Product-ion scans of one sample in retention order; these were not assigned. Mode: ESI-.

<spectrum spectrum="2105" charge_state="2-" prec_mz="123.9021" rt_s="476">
<moz>79.957 80.956 94.981 95.984 123.902</moz>
<abundance>3 1 1 1 100</abundance>
</spectrum>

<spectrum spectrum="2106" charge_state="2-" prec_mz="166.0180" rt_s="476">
<moz>78.363 79.957 80.965 91.632 91.851 97.208 100.040 102.056 106.981 115.629 124.007 138.056 166.018</moz>
<abundance>1 11 3 1 1 1 1 2 7 1 3 1 100</abundance>
</spectrum>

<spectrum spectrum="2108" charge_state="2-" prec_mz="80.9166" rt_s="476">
<moz>80.917 80.965</moz>
<abundance>100 4</abundance>
</spectrum>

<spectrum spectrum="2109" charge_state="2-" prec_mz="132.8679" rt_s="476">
<moz>94.662 115.004 126.866 132.868</moz>
<abundance>1 1 1 100</abundance>
</spectrum>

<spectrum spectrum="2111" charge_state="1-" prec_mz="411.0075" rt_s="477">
<moz>353.049 375.031</moz>
<abundance>85 100</abundance>
</spectrum>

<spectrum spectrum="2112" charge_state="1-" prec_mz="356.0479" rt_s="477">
<moz>79.957 81.953 82.961 93.035 94.038 124.135 182.069 195.045 196.049 272.079 273.089 274.096 276.102 290.090 356.048</moz>
<abundance>1 7 3 9 6 1 1 1 3 1 1 5 1 3 100</abundance>
</spectrum>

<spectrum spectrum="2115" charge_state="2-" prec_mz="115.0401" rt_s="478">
<moz>69.034 71.013 71.050 97.931 113.024 115.040</moz>
<abundance>14 14 34 3 3 100</abundance>
</spectrum>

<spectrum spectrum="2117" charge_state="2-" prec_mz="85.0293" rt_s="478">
<moz>50.664 52.633 55.126 55.142 63.352 64.800 66.017 68.956 85.029 91.634 95.849 97.113</moz>
<abundance>1 1 1 1 1 1 1 1 100 2 1 1</abundance>
</spectrum>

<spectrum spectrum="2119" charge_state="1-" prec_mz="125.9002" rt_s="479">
<moz>125.900 125.929 126.020</moz>
<abundance>100 15 1</abundance>
</spectrum>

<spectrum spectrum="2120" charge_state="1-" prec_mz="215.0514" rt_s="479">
<moz>215.002 215.012 215.052 215.128 215.165</moz>
<abundance>2 4 100 1 1</abundance>
</spectrum>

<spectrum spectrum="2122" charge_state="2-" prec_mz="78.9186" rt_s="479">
<moz>63.962 78.919</moz>
<abundance>8 100</abundance>
</spectrum>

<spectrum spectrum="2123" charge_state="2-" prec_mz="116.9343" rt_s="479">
<moz>59.013 99.926</moz>
<abundance>8 100</abundance>
</spectrum>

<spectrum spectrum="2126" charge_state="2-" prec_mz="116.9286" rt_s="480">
<moz>59.013 73.029 99.926 116.929</moz>
<abundance>1 1 11 100</abundance>
</spectrum>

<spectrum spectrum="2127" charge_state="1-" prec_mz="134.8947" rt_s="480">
<moz>99.926 134.895</moz>
<abundance>1 100</abundance>
</spectrum>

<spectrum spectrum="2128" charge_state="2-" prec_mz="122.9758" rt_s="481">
<moz>79.957 94.981 122.976</moz>
<abundance>55 48 100</abundance>
</spectrum>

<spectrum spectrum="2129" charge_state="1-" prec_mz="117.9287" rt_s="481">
<moz>100.926 117.929</moz>
<abundance>10 100</abundance>
</spectrum>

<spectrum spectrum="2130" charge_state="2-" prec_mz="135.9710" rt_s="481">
<moz>80.965 105.961 108.045 109.942 135.971</moz>
<abundance>6 2 1 10 100</abundance>
</spectrum>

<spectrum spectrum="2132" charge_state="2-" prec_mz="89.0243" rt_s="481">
<moz>51.328 54.836 62.028 62.857 67.705 75.216 82.884 87.478 89.024 97.665</moz>
<abundance>1 1 1 1 1 1 1 1 100 1</abundance>
</spectrum>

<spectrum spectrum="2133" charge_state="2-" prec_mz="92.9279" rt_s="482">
<moz>55.359 56.719 58.084 63.962 68.792 70.365 77.978 79.811 82.099 82.438 82.960 92.928 113.726</moz>
<abundance>1 1 1 1 1 1 4 1 1 1 1 100 1</abundance>
</spectrum>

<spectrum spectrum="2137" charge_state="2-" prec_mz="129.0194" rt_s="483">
<moz>85.029 129.019</moz>
<abundance>100 11</abundance>
</spectrum>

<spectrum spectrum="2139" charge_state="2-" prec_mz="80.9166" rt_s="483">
<moz>80.917 80.965</moz>
<abundance>100 4</abundance>
</spectrum>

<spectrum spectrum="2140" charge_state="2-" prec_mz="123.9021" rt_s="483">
<moz>74.097 79.957 95.984 123.902</moz>
<abundance>1 2 1 100</abundance>
</spectrum>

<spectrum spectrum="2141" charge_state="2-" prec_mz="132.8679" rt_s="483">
<moz>115.004 132.868</moz>
<abundance>1 100</abundance>
</spectrum>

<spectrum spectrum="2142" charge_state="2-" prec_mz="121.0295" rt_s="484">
<moz>92.027 93.034 121.030</moz>
<abundance>1 1 100</abundance>
</spectrum>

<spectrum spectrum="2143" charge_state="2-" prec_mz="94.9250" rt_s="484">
<moz>79.957 94.925</moz>
<abundance>56 100</abundance>
</spectrum>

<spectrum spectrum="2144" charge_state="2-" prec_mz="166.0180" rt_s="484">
<moz>75.541 79.957 80.917 80.965 93.468 93.563 100.040 102.056 106.981 108.045 122.033 124.007 136.041 138.020 138.056 153.478 166.018 177.183</moz>
<abundance>1 10 1 2 1 1 1 2 6 1 1 2 1 1 7 1 100 1</abundance>
</spectrum>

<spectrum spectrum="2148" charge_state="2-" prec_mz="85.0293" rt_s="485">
<moz>51.763 68.956 74.096 85.029</moz>
<abundance>1 1 1 100</abundance>
</spectrum>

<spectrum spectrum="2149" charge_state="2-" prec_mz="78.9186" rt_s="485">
<moz>63.962 78.919</moz>
<abundance>3 100</abundance>
</spectrum>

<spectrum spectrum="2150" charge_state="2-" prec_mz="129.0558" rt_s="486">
<moz>85.029 129.056</moz>
<abundance>100 17</abundance>
</spectrum>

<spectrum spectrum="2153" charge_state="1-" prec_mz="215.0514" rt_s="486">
<moz>215.002 215.011 215.052 215.129 215.165</moz>
<abundance>2 5 100 1 1</abundance>
</spectrum>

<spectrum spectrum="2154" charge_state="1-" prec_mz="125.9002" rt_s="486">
<moz>125.900 125.929</moz>
<abundance>100 14</abundance>
</spectrum>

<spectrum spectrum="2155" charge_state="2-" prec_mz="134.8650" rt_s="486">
<moz>99.926 134.866</moz>
<abundance>4 100</abundance>
</spectrum>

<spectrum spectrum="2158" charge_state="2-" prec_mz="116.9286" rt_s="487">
<moz>59.013 73.029 99.926 116.929</moz>
<abundance>3 1 10 100</abundance>
</spectrum>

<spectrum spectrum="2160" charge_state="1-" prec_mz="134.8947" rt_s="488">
<moz>99.926 134.895</moz>
<abundance>1 100</abundance>
</spectrum>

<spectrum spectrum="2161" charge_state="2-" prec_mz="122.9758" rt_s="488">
<moz>79.957 94.981 122.976</moz>
<abundance>57 51 100</abundance>
</spectrum>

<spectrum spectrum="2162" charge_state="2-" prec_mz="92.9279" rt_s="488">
<moz>77.978 92.928 97.783 103.378 108.647 112.665</moz>
<abundance>2 100 1 1 1 1</abundance>
</spectrum>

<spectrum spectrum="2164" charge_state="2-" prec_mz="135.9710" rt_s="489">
<moz>52.333 79.957 80.965 105.960 108.046 109.942 135.971 153.038</moz>
<abundance>1 1 7 1 1 9 100 1</abundance>
</spectrum>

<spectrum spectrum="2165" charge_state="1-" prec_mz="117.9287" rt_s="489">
<moz>59.013 100.926 117.929</moz>
<abundance>1 9 100</abundance>
</spectrum>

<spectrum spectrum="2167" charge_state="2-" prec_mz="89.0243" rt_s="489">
<moz>55.424 57.178 69.082 70.879 71.013 72.038 78.977 89.024 92.824</moz>
<abundance>2 2 2 2 2 2 2 100 2</abundance>
</spectrum>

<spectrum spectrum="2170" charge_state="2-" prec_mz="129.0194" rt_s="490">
<moz>85.029 129.019</moz>
<abundance>100 12</abundance>
</spectrum>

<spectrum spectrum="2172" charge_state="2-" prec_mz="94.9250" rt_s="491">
<moz>79.957 94.925</moz>
<abundance>27 100</abundance>
</spectrum>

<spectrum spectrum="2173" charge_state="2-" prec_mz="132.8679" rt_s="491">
<moz>132.868 132.900</moz>
<abundance>100 12</abundance>
</spectrum>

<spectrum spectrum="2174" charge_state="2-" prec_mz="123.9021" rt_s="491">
<moz>79.957 80.956 123.902</moz>
<abundance>2 1 100</abundance>
</spectrum>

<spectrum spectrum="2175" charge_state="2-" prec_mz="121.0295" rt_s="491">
<moz>92.027 121.030</moz>
<abundance>1 100</abundance>
</spectrum>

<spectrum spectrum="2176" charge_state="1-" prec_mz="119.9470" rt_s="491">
<moz>61.988 119.947</moz>
<abundance>100 6</abundance>
</spectrum>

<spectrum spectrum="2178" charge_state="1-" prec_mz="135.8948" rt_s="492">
<moz>80.965 105.961 109.942 135.895</moz>
<abundance>13 5 15 100</abundance>
</spectrum>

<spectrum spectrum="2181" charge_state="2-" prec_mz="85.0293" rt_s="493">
<moz>68.956 78.845 85.029 91.632 94.058</moz>
<abundance>1 1 100 1 1</abundance>
</spectrum>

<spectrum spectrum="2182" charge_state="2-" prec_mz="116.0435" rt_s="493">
<moz>69.034 70.038 71.013 71.050 72.017 72.053 98.025 99.926 116.043</moz>
<abundance>4 11 5 7 9 28 2 32 100</abundance>
</spectrum>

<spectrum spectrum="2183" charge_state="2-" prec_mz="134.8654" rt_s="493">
<moz>99.926 134.866</moz>
<abundance>3 100</abundance>
</spectrum>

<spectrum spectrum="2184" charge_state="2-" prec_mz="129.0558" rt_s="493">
<moz>85.029 129.056</moz>
<abundance>100 7</abundance>
</spectrum>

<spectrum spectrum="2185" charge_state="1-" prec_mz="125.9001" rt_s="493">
<moz>125.900 125.929</moz>
<abundance>100 11</abundance>
</spectrum>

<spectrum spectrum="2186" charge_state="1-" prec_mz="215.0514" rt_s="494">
<moz>59.013 113.061 153.092 153.129 197.119 215.052</moz>
<abundance>1 1 1 1 1 100</abundance>
</spectrum>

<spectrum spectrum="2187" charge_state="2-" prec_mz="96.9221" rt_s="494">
<moz>52.826 54.311 55.018 59.030 63.116 65.958 69.034 69.857 71.130 77.927 81.953 83.006 84.724 96.922 103.973</moz>
<abundance>2 1 3 2 2 2 5 2 2 2 3 2 2 100 2</abundance>
</spectrum>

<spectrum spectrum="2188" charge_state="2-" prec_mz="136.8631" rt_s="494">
<moz>78.919 79.957 93.035 99.926 136.863</moz>
<abundance>3 7 9 2 100</abundance>
</spectrum>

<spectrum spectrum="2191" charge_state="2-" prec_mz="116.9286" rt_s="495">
<moz>59.013 73.029 99.926 116.929</moz>
<abundance>11 1 11 100</abundance>
</spectrum>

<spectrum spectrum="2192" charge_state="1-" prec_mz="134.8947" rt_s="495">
<moz>99.926 134.895</moz>
<abundance>1 100</abundance>
</spectrum>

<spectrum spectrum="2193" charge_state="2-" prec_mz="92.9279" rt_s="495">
<moz>92.928 93.034</moz>
<abundance>100 1</abundance>
</spectrum>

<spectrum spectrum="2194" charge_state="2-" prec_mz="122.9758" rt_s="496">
<moz>64.970 79.957 94.981 122.976</moz>
<abundance>2 56 47 100</abundance>
</spectrum>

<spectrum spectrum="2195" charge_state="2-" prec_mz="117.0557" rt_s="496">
<moz>59.013 73.029 99.926 117.056</moz>
<abundance>100 9 96 44</abundance>
</spectrum>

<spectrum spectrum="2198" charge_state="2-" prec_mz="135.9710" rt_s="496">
<moz>50.143 80.965 86.582 98.194 100.926 101.553 101.615 105.960 109.942 113.618 114.746 135.971 153.819</moz>
<abundance>1 8 1 1 1 1 1 3 11 1 1 100 1</abundance>
</spectrum>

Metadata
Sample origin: Mus musculus
Acquired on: Thermo Exactive Plus Orbitrap
Preparation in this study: BMDMs stimulated 9 h, harvested in cold saline; three-phase chloroform/methanol/water extraction, aqueous phase dried; HILIC amide column, Q Exactive Orbitrap, positive and negative mode, data-dependent MS2.
Method: HILIC, negative mode
Time: 9 h
Treatment: medium control (no LPS, complete medium)
Material: bone marrow-derived macrophages
Genotype: wild type
Data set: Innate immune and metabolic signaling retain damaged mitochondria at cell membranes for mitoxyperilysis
